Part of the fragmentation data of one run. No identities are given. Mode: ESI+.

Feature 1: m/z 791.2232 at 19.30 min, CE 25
108.011 / 0.15
121.028 / 0.72
178.189 / 0.15
213.054 / 0.38
285.096 / 0.13
404.452 / 0.15
433.123 / 0.15
472.520 / 0.15
490.484 / 0.14
580.023 / 0.18
624.655 / 0.19
715.589 / 0.17
729.903 / 0.14
791.224 / 1.00

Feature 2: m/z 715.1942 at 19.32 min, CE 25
121.028 / 1.00
198.966 / 0.13
207.107 / 0.12
225.870 / 0.12
277.139 / 0.12
297.672 / 0.11
333.956 / 0.11
414.232 / 0.14
422.985 / 0.13
483.889 / 0.12
608.467 / 0.13
697.186 / 0.84

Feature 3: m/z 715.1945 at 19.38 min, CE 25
121.028 / 1.00
204.008 / 0.13
354.323 / 0.15
460.448 / 0.17
523.643 / 0.16
571.667 / 0.12
697.185 / 0.98

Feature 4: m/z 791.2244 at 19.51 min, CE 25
101.911 / 0.14
121.028 / 0.99
130.992 / 0.12
165.173 / 0.13
213.053 / 0.48
284.220 / 0.16
354.329 / 0.13
480.554 / 0.14
604.072 / 0.17
714.223 / 0.18
764.914 / 0.20
791.223 / 1.00

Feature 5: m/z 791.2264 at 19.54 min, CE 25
121.028 / 0.68
134.060 / 0.11
177.899 / 0.13
192.125 / 0.12
213.054 / 0.42
252.034 / 0.12
378.996 / 0.14
434.857 / 0.13
451.909 / 0.14
667.362 / 0.14
696.260 / 0.14
697.185 / 0.19
789.210 / 0.37
791.224 / 1.00

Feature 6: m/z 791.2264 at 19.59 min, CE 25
121.028 / 0.94
126.120 / 0.14
158.069 / 0.14
213.055 / 0.35
226.775 / 0.12
242.090 / 0.16
624.290 / 0.16
669.559 / 0.15
789.200 / 0.26
791.223 / 1.00

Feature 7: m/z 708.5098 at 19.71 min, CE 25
439.201 / 0.03
495.265 / 0.37
551.327 / 0.55
607.390 / 0.57
663.452 / 1.00
708.510 / 0.22

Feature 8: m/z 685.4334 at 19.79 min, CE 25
551.317 / 0.01
685.434 / 1.00

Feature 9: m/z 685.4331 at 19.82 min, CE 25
607.412 / 0.01
685.434 / 1.00

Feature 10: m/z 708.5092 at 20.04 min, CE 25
495.264 / 0.28
551.326 / 0.45
607.389 / 0.58
663.451 / 1.00
708.511 / 0.13

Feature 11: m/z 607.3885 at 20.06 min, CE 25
102.087 / 0.07
122.985 / 0.08
163.058 / 0.08
188.979 / 0.11
218.981 / 0.09
255.969 / 0.08
297.931 / 0.09
391.991 / 0.11
422.281 / 0.08
439.204 / 0.32
495.265 / 1.00
551.325 / 0.96
605.555 / 0.23
607.390 / 0.82

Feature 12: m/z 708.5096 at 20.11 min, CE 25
495.266 / 0.26
551.327 / 0.39
607.389 / 0.57
663.452 / 1.00
708.508 / 0.23

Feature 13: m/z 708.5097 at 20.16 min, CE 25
107.939 / 0.03
145.126 / 0.03
172.812 / 0.03
234.818 / 0.02
310.669 / 0.02
495.267 / 0.25
532.504 / 0.02
551.328 / 0.42
607.389 / 0.52
642.007 / 0.03
663.451 / 1.00
691.129 / 0.03
708.509 / 0.19

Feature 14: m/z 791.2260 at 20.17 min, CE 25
121.028 / 1.00
121.127 / 0.12
200.825 / 0.11
213.054 / 0.43
311.249 / 0.13
339.314 / 0.12
697.188 / 0.22
789.201 / 0.17
791.224 / 0.81

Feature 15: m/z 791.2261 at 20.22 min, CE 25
121.028 / 0.82
138.991 / 0.10
144.917 / 0.14
173.988 / 0.10
205.140 / 0.12
213.053 / 0.30
221.233 / 0.12
452.932 / 0.12
578.834 / 0.12
619.669 / 0.11
697.183 / 0.21
712.671 / 0.14
789.208 / 0.20
791.225 / 1.00

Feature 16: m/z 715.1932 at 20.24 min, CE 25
115.877 / 0.11
121.028 / 0.76
182.167 / 0.11
186.196 / 0.11
218.007 / 0.12
253.263 / 0.13
254.935 / 0.12
317.079 / 0.11
364.787 / 0.12
498.177 / 0.13
697.180 / 1.00
704.549 / 0.12

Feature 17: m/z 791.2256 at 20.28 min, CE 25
121.028 / 1.00
133.926 / 0.10
133.932 / 0.10
213.054 / 0.60
224.048 / 0.11
243.993 / 0.14
262.265 / 0.12
285.094 / 0.13
325.716 / 0.12
409.102 / 0.14
484.446 / 0.14
697.169 / 0.14
752.096 / 0.13
789.206 / 0.21
791.221 / 0.88

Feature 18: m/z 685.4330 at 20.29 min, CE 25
104.017 / 0.03
106.065 / 0.03
118.084 / 0.03
143.085 / 0.04
206.967 / 0.04
321.340 / 0.04
335.287 / 0.04
365.158 / 0.03
381.731 / 0.04
399.105 / 0.04
479.193 / 0.03
557.431 / 0.04
683.795 / 0.04
685.434 / 1.00

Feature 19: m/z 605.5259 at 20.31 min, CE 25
123.979 / 0.11
243.150 / 0.10
259.900 / 0.11
266.213 / 0.12
280.868 / 0.13
331.063 / 0.10
347.822 / 0.11
436.727 / 0.10
502.097 / 0.10
563.089 / 0.12
586.461 / 0.13
603.532 / 0.17
605.526 / 1.00

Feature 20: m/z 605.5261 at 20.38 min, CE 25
156.116 / 0.20
355.246 / 0.22
558.630 / 0.21
605.529 / 1.00

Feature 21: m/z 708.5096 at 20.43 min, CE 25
123.002 / 0.03
144.096 / 0.02
223.255 / 0.03
238.878 / 0.02
291.961 / 0.02
313.293 / 0.03
399.443 / 0.03
495.265 / 0.05
497.802 / 0.02
551.327 / 0.18
600.776 / 0.03
607.389 / 0.30
663.452 / 1.00
674.945 / 0.02
675.338 / 0.03

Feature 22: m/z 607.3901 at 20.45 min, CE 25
120.847 / 0.19
128.046 / 0.19
134.963 / 0.17
186.132 / 0.18
192.237 / 0.17
216.968 / 0.18
436.282 / 0.16
495.262 / 0.32
551.327 / 0.66
605.528 / 0.39
607.394 / 1.00

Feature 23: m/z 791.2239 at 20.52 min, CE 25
121.028 / 1.00
175.022 / 0.15
213.054 / 0.58
229.177 / 0.13
248.960 / 0.16
272.081 / 0.17
296.930 / 0.15
364.036 / 0.15
387.234 / 0.14
461.461 / 0.18
573.369 / 0.13
579.134 / 0.15
633.020 / 0.15
637.473 / 0.13
668.542 / 0.16
697.167 / 0.18
789.215 / 0.31
791.223 / 0.97

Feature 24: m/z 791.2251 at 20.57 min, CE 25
121.028 / 0.96
163.193 / 0.12
213.054 / 0.32
220.988 / 0.12
278.898 / 0.12
335.196 / 0.15
346.218 / 0.11
697.169 / 0.21
789.205 / 0.34
791.223 / 1.00

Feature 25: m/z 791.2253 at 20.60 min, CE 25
121.028 / 0.82
128.044 / 0.11
165.215 / 0.11
213.053 / 0.54
214.272 / 0.12
237.891 / 0.10
238.734 / 0.11
243.846 / 0.11
297.000 / 0.13
474.655 / 0.14
485.387 / 0.12
689.200 / 0.12
789.205 / 0.34
791.228 / 1.00

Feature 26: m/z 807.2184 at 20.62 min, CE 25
110.080 / 0.21
110.851 / 0.20
126.064 / 0.20
148.110 / 0.20
166.079 / 0.20
213.053 / 1.00
241.787 / 0.21
273.947 / 0.20
288.315 / 0.20
418.163 / 0.21
454.695 / 0.18
455.521 / 0.27
477.016 / 0.20
521.008 / 0.19
529.023 / 0.19
544.492 / 0.22
601.162 / 0.20
608.168 / 0.21
705.454 / 0.18
789.206 / 0.90

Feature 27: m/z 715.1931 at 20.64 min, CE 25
106.016 / 0.16
121.028 / 1.00
178.114 / 0.15
341.357 / 0.15
387.168 / 0.14
396.847 / 0.14
401.191 / 0.15
515.896 / 0.14
574.693 / 0.16
588.671 / 0.15
638.107 / 0.16
684.166 / 0.15
697.181 / 0.90

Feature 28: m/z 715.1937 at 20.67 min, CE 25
121.028 / 1.00
191.240 / 0.11
214.261 / 0.11
297.993 / 0.12
412.206 / 0.12
515.753 / 0.12
533.052 / 0.11
594.744 / 0.13
634.235 / 0.15
697.186 / 0.72

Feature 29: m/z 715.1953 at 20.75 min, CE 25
120.000 / 0.13
121.028 / 0.92
164.978 / 0.13
178.031 / 0.12
182.166 / 0.12
331.084 / 0.12
353.316 / 0.12
365.369 / 0.13
371.385 / 0.12
414.940 / 0.13
490.685 / 0.12
532.952 / 0.13
697.186 / 1.00

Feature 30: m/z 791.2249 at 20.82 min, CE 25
100.923 / 0.11
121.028 / 0.71
155.859 / 0.14
213.055 / 0.43
337.769 / 0.11
383.301 / 0.11
406.414 / 0.11
426.703 / 0.11
653.588 / 0.11
697.029 / 0.16
743.663 / 0.11
789.203 / 0.23
791.221 / 1.00

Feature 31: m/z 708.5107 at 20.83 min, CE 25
138.887 / 0.14
173.851 / 0.15
261.757 / 0.15
273.316 / 0.18
282.805 / 0.16
307.369 / 0.16
352.735 / 0.16
470.898 / 0.18
493.668 / 0.13
514.944 / 0.18
533.453 / 0.16
571.395 / 0.17
607.390 / 0.31
609.092 / 0.14
663.449 / 1.00

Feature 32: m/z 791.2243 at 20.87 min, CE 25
121.028 / 1.00
213.054 / 0.36
218.245 / 0.13
416.712 / 0.11
597.766 / 0.12
697.179 / 0.20
743.608 / 0.10
775.738 / 0.13
789.204 / 0.24
791.225 / 0.78

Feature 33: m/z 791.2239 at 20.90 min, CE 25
121.028 / 0.93
213.053 / 0.60
245.816 / 0.12
541.931 / 0.15
552.366 / 0.13
606.658 / 0.15
674.159 / 0.17
698.256 / 0.14
789.207 / 0.43
791.222 / 1.00

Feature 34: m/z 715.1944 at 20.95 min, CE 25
106.851 / 0.14
111.927 / 0.13
121.028 / 0.91
125.944 / 0.15
132.116 / 0.15
142.901 / 0.18
196.972 / 0.14
203.901 / 0.15
221.991 / 0.14
262.202 / 0.15
365.753 / 0.15
501.300 / 0.13
546.733 / 0.14
550.204 / 0.18
644.343 / 0.18
697.182 / 1.00

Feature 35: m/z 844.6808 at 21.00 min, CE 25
337.206 / 0.31
349.953 / 0.33
366.270 / 0.30
429.252 / 0.33
517.593 / 0.34
664.623 / 1.00
682.626 / 0.78
736.543 / 0.32

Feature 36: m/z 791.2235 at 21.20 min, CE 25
100.931 / 0.10
121.028 / 0.98
146.187 / 0.12
213.054 / 0.50
222.998 / 0.12
234.931 / 0.13
283.262 / 0.14
329.836 / 0.12
337.260 / 0.12
436.914 / 0.11
542.362 / 0.13
789.205 / 0.26
791.224 / 1.00

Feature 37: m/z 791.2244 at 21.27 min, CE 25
121.028 / 0.87
213.054 / 0.36
482.685 / 0.09
506.594 / 0.11
527.818 / 0.13
539.916 / 0.10
685.336 / 0.11
697.181 / 0.23
789.207 / 0.27
791.225 / 1.00

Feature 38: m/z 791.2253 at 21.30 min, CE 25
121.028 / 0.81
182.889 / 0.10
213.054 / 0.48
254.718 / 0.11
360.375 / 0.10
680.657 / 0.11
712.771 / 0.10
776.935 / 0.12
789.202 / 0.17
791.224 / 1.00

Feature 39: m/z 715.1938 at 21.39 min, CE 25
121.028 / 0.84
218.820 / 0.11
315.219 / 0.11
340.104 / 0.13
374.355 / 0.11
392.163 / 0.11
422.268 / 0.12
438.801 / 0.13
697.183 / 1.00

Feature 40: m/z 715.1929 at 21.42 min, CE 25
121.028 / 0.93
155.969 / 0.15
206.769 / 0.13
332.201 / 0.14
577.174 / 0.21
624.622 / 0.14
697.185 / 1.00

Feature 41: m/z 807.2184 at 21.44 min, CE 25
138.123 / 0.14
213.054 / 1.00
224.194 / 0.17
236.888 / 0.16
293.185 / 0.20
530.372 / 0.13
571.687 / 0.16
668.017 / 0.17
789.211 / 0.99

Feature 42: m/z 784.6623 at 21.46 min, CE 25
100.058 / 0.80
108.928 / 0.91
169.980 / 0.80
334.897 / 0.79
435.763 / 0.92
602.477 / 0.85
623.461 / 1.00
782.172 / 0.82

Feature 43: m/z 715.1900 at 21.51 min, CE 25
100.912 / 0.14
121.028 / 0.94
155.171 / 0.13
229.950 / 0.12
289.734 / 0.14
453.226 / 0.16
573.710 / 0.17
618.613 / 0.15
697.183 / 1.00
698.432 / 0.14

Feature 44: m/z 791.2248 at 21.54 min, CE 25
101.932 / 0.10
121.028 / 1.00
197.056 / 0.08
200.129 / 0.09
213.054 / 0.37
249.199 / 0.08
269.113 / 0.09
284.918 / 0.09
294.931 / 0.09
432.896 / 0.12
482.250 / 0.08
789.211 / 0.20
791.222 / 0.77

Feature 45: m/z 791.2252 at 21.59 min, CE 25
110.128 / 0.12
121.028 / 1.00
204.077 / 0.11
213.053 / 0.66
270.039 / 0.11
294.900 / 0.09
462.512 / 0.11
609.628 / 0.10
665.756 / 0.09
692.695 / 0.13
697.174 / 0.11
719.737 / 0.11
726.412 / 0.10
745.471 / 0.11
789.212 / 0.38
791.224 / 0.93

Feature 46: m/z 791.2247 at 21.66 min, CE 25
102.042 / 0.10
121.028 / 0.74
146.003 / 0.09
155.923 / 0.10
164.099 / 0.10
186.857 / 0.12
213.054 / 0.53
263.996 / 0.10
326.734 / 0.11
349.717 / 0.09
360.014 / 0.11
393.150 / 0.11
408.832 / 0.11
547.795 / 0.11
789.200 / 0.36
791.225 / 1.00

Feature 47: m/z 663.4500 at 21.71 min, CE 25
106.032 / 0.24
176.894 / 0.27
344.126 / 0.30
375.050 / 0.23
394.437 / 0.26
443.833 / 0.26
495.265 / 1.00
551.330 / 0.78
607.392 / 0.79
663.454 / 0.97

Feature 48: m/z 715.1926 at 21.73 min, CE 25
121.028 / 0.97
121.867 / 0.13
159.167 / 0.11
211.039 / 0.13
284.050 / 0.11
335.367 / 0.12
488.788 / 0.13
508.322 / 0.13
524.712 / 0.11
526.550 / 0.15
591.915 / 0.12
593.224 / 0.11
697.185 / 1.00

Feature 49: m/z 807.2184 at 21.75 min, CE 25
101.940 / 0.16
109.013 / 0.15
125.975 / 0.14
125.981 / 0.13
151.146 / 0.15
213.054 / 0.91
274.946 / 0.15
359.249 / 0.18
378.792 / 0.16
379.695 / 0.16
466.683 / 0.16
570.049 / 0.18
571.187 / 0.14
615.312 / 0.18
789.207 / 1.00

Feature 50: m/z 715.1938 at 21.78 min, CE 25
100.902 / 0.15
121.028 / 1.00
121.852 / 0.12
167.175 / 0.15
260.066 / 0.13
358.376 / 0.15
436.325 / 0.14
441.807 / 0.13
529.397 / 0.17
543.266 / 0.15
697.179 / 0.95
707.944 / 0.18

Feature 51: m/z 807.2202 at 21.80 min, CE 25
152.943 / 0.13
213.053 / 0.83
284.810 / 0.15
319.274 / 0.14
324.799 / 0.15
447.054 / 0.14
454.797 / 0.15
604.461 / 0.17
676.049 / 0.14
789.208 / 1.00
800.372 / 0.14

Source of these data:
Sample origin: Hevea guianensis
MS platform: Thermo LTQ XL
Study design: Latex lipidomes of six Hevea species and varieties were compared to find lipid differences that may underlie latex properties. H. brasiliensis was compared with related Hevea species, using three biological replicates per sample.
Material: latex
Method: positive mode, reversed phase C18
Sample: chromatography: Reversed phase; CERI L-column3 C18 Metal-Free column (100 x 2mm, 2µm)
Dataset: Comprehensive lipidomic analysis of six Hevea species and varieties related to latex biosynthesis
